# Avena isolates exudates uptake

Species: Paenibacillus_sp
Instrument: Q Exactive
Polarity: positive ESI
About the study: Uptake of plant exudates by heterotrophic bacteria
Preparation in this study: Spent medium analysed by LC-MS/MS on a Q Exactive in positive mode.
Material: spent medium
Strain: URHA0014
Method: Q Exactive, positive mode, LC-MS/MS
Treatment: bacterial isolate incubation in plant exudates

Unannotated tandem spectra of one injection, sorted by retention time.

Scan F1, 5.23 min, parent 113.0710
peakList <- data.frame(productMz = c(113.072, 71.061, 95.061, 96.069, 70.030, 68.051, 96.009, 72.045),
  height = c(100, 53, 48, 36, 6, 5, 4, 2))

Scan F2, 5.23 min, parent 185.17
peakList <- data.frame(productMz = c(102.092, 103.095, 185.174, 101.060, 128.107),
  height = c(100, 12, 6, 4, 4))

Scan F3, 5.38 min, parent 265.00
peakList <- data.frame(productMz = c(241.988, 223.977, 256.004, 196.966),
  height = c(100, 47, 28, 3))

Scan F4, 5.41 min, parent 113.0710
peakList <- data.frame(productMz = c(95.061, 113.072, 68.050),
  height = c(100, 59, 9))

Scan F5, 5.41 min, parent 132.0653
peakList <- data.frame(productMz = c(60.045, 132.066, 73.029, 114.056, 72.045, 68.050, 86.061, 85.029, 58.066, 84.045),
  height = c(100, 29, 14, 7, 7, 5, 5, 4, 3, 3))

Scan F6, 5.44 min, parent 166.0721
peakList <- data.frame(productMz = c(166.073, 149.046, 128.046, 110.035, 121.089),
  height = c(100, 2, 2, 1, 1))

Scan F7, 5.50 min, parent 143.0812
peakList <- data.frame(productMz = c(143.082, 84.045, 72.045, 95.061, 60.045, 99.056, 56.050, 125.072, 83.086, 70.066, 83.061, 71.087, 101.951, 101.908),
  height = c(100, 29, 26, 14, 8, 8, 5, 5, 4, 4, 3, 3, 3, 2))

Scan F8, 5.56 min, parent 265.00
peakList <- data.frame(productMz = c(241.988, 265.004, 223.977, 256.004),
  height = c(100, 82, 58, 26))

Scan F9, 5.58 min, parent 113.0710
peakList <- data.frame(productMz = c(95.061, 113.071, 68.050),
  height = c(100, 55, 11))

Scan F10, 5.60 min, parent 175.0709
peakList <- data.frame(productMz = c(84.045, 98.985, 127.051, 100.040, 114.055, 98.061, 157.061, 87.045, 60.045, 132.066, 175.075, 85.029, 96.045, 126.056),
  height = c(100, 21, 18, 17, 15, 13, 12, 11, 5, 4, 4, 4, 4, 3))

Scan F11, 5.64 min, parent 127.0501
peakList <- data.frame(productMz = c(84.045, 127.051, 72.045, 70.030, 83.061, 56.050),
  height = c(100, 86, 10, 5, 4, 4))

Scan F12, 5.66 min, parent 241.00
peakList <- data.frame(productMz = c(241.004, 213.993, 232.003, 223.977, 60.045, 97.029, 212.827, 196.964, 134.089, 64.075),
  height = c(100, 24, 19, 13, 4, 1, 1, 1, 1, 1))

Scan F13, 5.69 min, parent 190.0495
peakList <- data.frame(productMz = c(190.050, 162.055, 149.024, 163.059, 130.065),
  height = c(100, 68, 10, 4, 2))

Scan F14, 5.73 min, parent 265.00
peakList <- data.frame(productMz = c(241.988, 265.004, 223.977, 256.004),
  height = c(100, 84, 57, 27))

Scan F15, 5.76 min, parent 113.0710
peakList <- data.frame(productMz = c(95.061, 113.072, 68.050, 70.030, 69.034, 84.045, 96.064, 96.045),
  height = c(100, 49, 23, 6, 5, 5, 4, 4))

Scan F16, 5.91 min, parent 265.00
peakList <- data.frame(productMz = c(241.988, 265.004, 223.977, 256.004),
  height = c(100, 99, 70, 32))

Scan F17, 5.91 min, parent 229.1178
peakList <- data.frame(productMz = c(229.119, 116.071, 142.087, 86.097, 70.066, 69.071, 97.065, 80.098, 55.055),
  height = c(100, 6, 4, 4, 4, 4, 3, 2, 2))

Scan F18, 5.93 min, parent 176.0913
peakList <- data.frame(productMz = c(98.061, 87.045, 126.055, 145.029, 90.056, 176.093, 158.082, 116.071, 117.034, 69.034, 149.024, 99.064),
  height = c(100, 59, 34, 20, 16, 14, 9, 9, 4, 3, 3, 3))

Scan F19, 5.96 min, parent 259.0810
peakList <- data.frame(productMz = c(97.029, 69.034, 127.040, 85.029, 81.034, 99.045, 109.029, 134.060, 145.050),
  height = c(100, 38, 13, 9, 5, 5, 4, 4, 4))

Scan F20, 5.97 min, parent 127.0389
peakList <- data.frame(productMz = c(81.034, 69.034, 97.029, 127.040, 109.029, 95.013, 99.045, 98.061, 84.045, 71.050, 53.040, 82.066, 83.061, 81.071),
  height = c(100, 64, 56, 54, 44, 31, 29, 22, 22, 22, 21, 20, 16, 14))

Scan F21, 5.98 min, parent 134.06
peakList <- data.frame(productMz = c(134.060, 106.066, 74.061, 91.055, 79.055, 73.029, 93.071, 57.035, 116.050, 69.034, 107.086, 55.019, 56.050, 85.029),
  height = c(100, 38, 29, 25, 16, 11, 11, 11, 10, 8, 7, 7, 5, 5))

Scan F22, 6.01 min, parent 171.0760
peakList <- data.frame(productMz = c(141.066, 171.077, 89.072, 154.050, 124.040, 72.045, 110.061, 123.092, 162.055, 70.066, 123.055, 83.086, 125.071, 154.086),
  height = c(100, 66, 60, 58, 49, 29, 28, 14, 14, 12, 12, 11, 11, 10))

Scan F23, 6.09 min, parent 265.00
peakList <- data.frame(productMz = c(241.988, 223.977, 256.004),
  height = c(100, 51, 24))

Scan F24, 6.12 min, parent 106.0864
peakList <- data.frame(productMz = c(58.066, 106.087, 89.084, 88.077, 79.055),
  height = c(100, 94, 13, 10, 3))

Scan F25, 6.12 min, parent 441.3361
peakList <- data.frame(productMz = c(441.337, 203.144, 199.149, 423.327, 175.149, 205.159, 187.149, 95.086, 185.133, 145.102, 119.086, 173.133, 223.170, 121.102),
  height = c(100, 71, 68, 59, 50, 47, 39, 39, 35, 34, 31, 31, 30, 27))

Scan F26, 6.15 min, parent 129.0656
peakList <- data.frame(productMz = c(111.056, 83.061, 82.053, 112.059, 70.066, 129.066),
  height = c(100, 34, 14, 4, 3, 3))

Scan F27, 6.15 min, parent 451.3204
peakList <- data.frame(productMz = c(205.159, 451.324, 147.117, 213.128, 231.139, 95.086, 149.133, 145.101, 107.086, 119.086, 187.149, 133.102, 185.133, 433.308),
  height = c(100, 83, 58, 36, 35, 32, 31, 26, 26, 25, 25, 24, 22, 22))

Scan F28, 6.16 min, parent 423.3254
peakList <- data.frame(productMz = c(423.327, 147.117, 199.149, 205.159, 203.143, 185.133, 175.149, 95.086, 187.148, 109.102, 149.133, 201.164, 119.086, 107.086),
  height = c(100, 27, 25, 20, 20, 18, 17, 17, 16, 15, 15, 14, 13, 13))

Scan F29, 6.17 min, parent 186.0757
peakList <- data.frame(productMz = c(140.071, 186.077, 144.066, 88.022, 112.076, 98.061, 126.055, 56.051, 128.071, 145.102, 116.071, 127.039, 60.045, 70.066),
  height = c(100, 41, 30, 19, 17, 15, 13, 12, 12, 10, 9, 8, 7, 7))

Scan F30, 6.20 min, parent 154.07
peakList <- data.frame(productMz = c(154.073, 126.078, 110.035, 136.062, 128.046, 137.072, 136.015, 95.061, 111.039, 125.071, 55.030),
  height = c(100, 98, 73, 29, 18, 9, 9, 7, 6, 5, 4))

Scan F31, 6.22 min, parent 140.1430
peakList <- data.frame(productMz = c(58.066, 140.144),
  height = c(100, 17))

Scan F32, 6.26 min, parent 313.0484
peakList <- data.frame(productMz = c(212.038, 210.022, 313.049, 91.055, 197.015, 180.012, 213.042, 149.024, 74.024, 211.027),
  height = c(100, 47, 26, 10, 10, 6, 5, 4, 4, 3))

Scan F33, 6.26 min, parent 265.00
peakList <- data.frame(productMz = c(241.988, 223.977, 256.004),
  height = c(100, 48, 30))

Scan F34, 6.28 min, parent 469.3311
peakList <- data.frame(productMz = c(469.333, 205.159, 223.169, 231.138, 187.149, 213.128, 175.149, 147.117, 451.321, 95.086, 145.101, 203.144, 227.143, 159.117),
  height = c(100, 74, 60, 43, 37, 30, 27, 24, 22, 22, 21, 20, 19, 19))

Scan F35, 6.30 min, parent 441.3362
peakList <- data.frame(productMz = c(203.144, 441.338, 199.148, 205.159, 423.326, 95.086, 185.133, 223.170, 187.149, 173.133, 175.148, 119.086, 109.102, 147.117),
  height = c(100, 85, 77, 67, 64, 57, 55, 52, 47, 44, 43, 43, 32, 31))

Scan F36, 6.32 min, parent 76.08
peakList <- data.frame(productMz = c(58.066, 59.074, 76.077),
  height = c(100, 79, 43))

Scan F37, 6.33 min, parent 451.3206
peakList <- data.frame(productMz = c(451.323, 205.159, 147.117, 231.139, 213.128, 187.149, 149.133, 95.087, 119.086, 185.133, 175.149, 145.102, 177.165, 107.086),
  height = c(100, 96, 62, 43, 37, 36, 28, 28, 25, 25, 25, 24, 23, 22))

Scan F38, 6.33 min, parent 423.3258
peakList <- data.frame(productMz = c(423.327, 199.148, 205.160, 203.144, 147.117, 173.133, 405.315, 187.149, 119.086, 175.149, 107.086, 95.086, 185.132, 149.133),
  height = c(100, 24, 23, 21, 20, 17, 17, 16, 15, 15, 14, 14, 14, 12))

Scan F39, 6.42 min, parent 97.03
peakList <- data.frame(productMz = c(97.029, 69.034, 53.003, 70.066, 71.014),
  height = c(100, 19, 5, 5, 1))

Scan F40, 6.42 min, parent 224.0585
peakList <- data.frame(productMz = c(182.049, 56.051, 136.043, 118.087, 98.061, 178.053, 97.029),
  height = c(100, 44, 43, 29, 26, 9, 6))

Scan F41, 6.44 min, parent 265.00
peakList <- data.frame(productMz = c(241.988, 223.977, 256.004, 196.967),
  height = c(100, 48, 28, 4))

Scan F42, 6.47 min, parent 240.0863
peakList <- data.frame(productMz = c(104.035, 107.050, 119.050, 69.034, 137.060, 97.029, 60.046, 147.044, 213.993, 91.055, 151.064, 232.004, 240.088, 123.045),
  height = c(100, 55, 49, 32, 30, 29, 28, 25, 17, 16, 15, 14, 13, 11))

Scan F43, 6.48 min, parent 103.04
peakList <- data.frame(productMz = c(74.097, 58.066, 103.040, 72.082, 75.101),
  height = c(100, 40, 28, 19, 6))

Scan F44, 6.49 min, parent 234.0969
peakList <- data.frame(productMz = c(132.066, 234.098, 118.087, 60.045, 102.056, 174.076, 198.077, 134.061, 193.015),
  height = c(100, 81, 23, 9, 5, 4, 4, 4, 3))

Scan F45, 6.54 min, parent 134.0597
peakList <- data.frame(productMz = c(134.060, 106.066, 91.055, 74.061, 73.029, 79.055, 116.050, 93.071, 57.034, 107.050, 69.034, 55.019, 107.086, 60.045),
  height = c(100, 35, 21, 20, 17, 14, 11, 6, 3, 3, 3, 3, 3, 2))

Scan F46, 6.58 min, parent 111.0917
peakList <- data.frame(productMz = c(111.092, 70.066, 83.061, 82.053, 69.071, 95.025, 55.055, 69.046, 56.051, 81.045, 84.045),
  height = c(100, 17, 15, 9, 4, 2, 2, 1, 1, 1, 1))

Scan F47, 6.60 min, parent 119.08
peakList <- data.frame(productMz = c(58.066, 59.074, 60.077),
  height = c(100, 89, 5))

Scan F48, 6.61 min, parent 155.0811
peakList <- data.frame(productMz = c(155.082, 111.092, 95.061, 109.077, 109.065, 111.056, 56.050, 84.082, 95.086, 83.061, 136.039, 82.066, 109.102, 67.055),
  height = c(100, 77, 16, 13, 7, 6, 5, 4, 4, 3, 3, 3, 3, 2))

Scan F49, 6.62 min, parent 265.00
peakList <- data.frame(productMz = c(241.988, 265.004, 223.977, 256.004),
  height = c(100, 84, 40, 25))

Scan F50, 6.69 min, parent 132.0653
peakList <- data.frame(productMz = c(60.045, 132.066, 73.029, 61.041, 72.045, 114.056, 68.050, 58.066, 86.097, 86.061),
  height = c(100, 26, 16, 12, 11, 10, 6, 5, 5, 5))

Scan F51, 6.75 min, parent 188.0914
peakList <- data.frame(productMz = c(170.082, 84.045, 88.022, 142.087, 188.092, 124.076),
  height = c(100, 61, 29, 15, 13, 10))

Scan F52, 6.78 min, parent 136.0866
peakList <- data.frame(productMz = c(95.061, 136.087, 82.053, 69.046, 96.064),
  height = c(100, 32, 5, 5, 3))

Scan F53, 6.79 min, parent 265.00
peakList <- data.frame(productMz = c(241.988, 265.004, 223.977, 256.004),
  height = c(100, 82, 36, 29))

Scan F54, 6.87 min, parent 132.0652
peakList <- data.frame(productMz = c(60.045, 132.066, 73.029, 114.055, 72.045, 86.061, 86.097, 68.050, 58.066, 96.045),
  height = c(100, 26, 12, 9, 7, 6, 6, 4, 4, 3))

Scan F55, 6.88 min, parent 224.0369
peakList <- data.frame(productMz = c(120.045, 224.038, 178.032, 118.087, 68.020, 57.944),
  height = c(100, 99, 46, 8, 4, 4))

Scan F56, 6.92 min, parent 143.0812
peakList <- data.frame(productMz = c(143.082, 125.071, 81.046, 95.061, 62.061, 60.045, 83.086, 101.951, 58.066, 55.055, 70.066, 97.102, 83.061, 60.082),
  height = c(100, 87, 61, 51, 29, 11, 5, 5, 5, 5, 4, 4, 4, 3))

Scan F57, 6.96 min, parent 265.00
peakList <- data.frame(productMz = c(241.988, 265.004, 223.977, 256.004),
  height = c(100, 77, 32, 28))

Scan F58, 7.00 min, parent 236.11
peakList <- data.frame(productMz = c(236.113, 176.092, 155.009, 146.082, 217.845, 70.095, 92.065),
  height = c(100, 51, 7, 7, 7, 6, 6))

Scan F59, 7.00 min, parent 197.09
peakList <- data.frame(productMz = c(197.093, 180.066, 170.081, 179.118, 170.151),
  height = c(100, 26, 24, 8, 6))

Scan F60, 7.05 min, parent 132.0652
peakList <- data.frame(productMz = c(60.045, 132.066, 73.029, 114.055, 68.050, 72.045, 86.097, 96.045, 86.061, 58.066, 114.092, 87.045, 91.055, 84.045),
  height = c(100, 32, 15, 10, 9, 6, 5, 4, 4, 3, 3, 3, 3, 3))
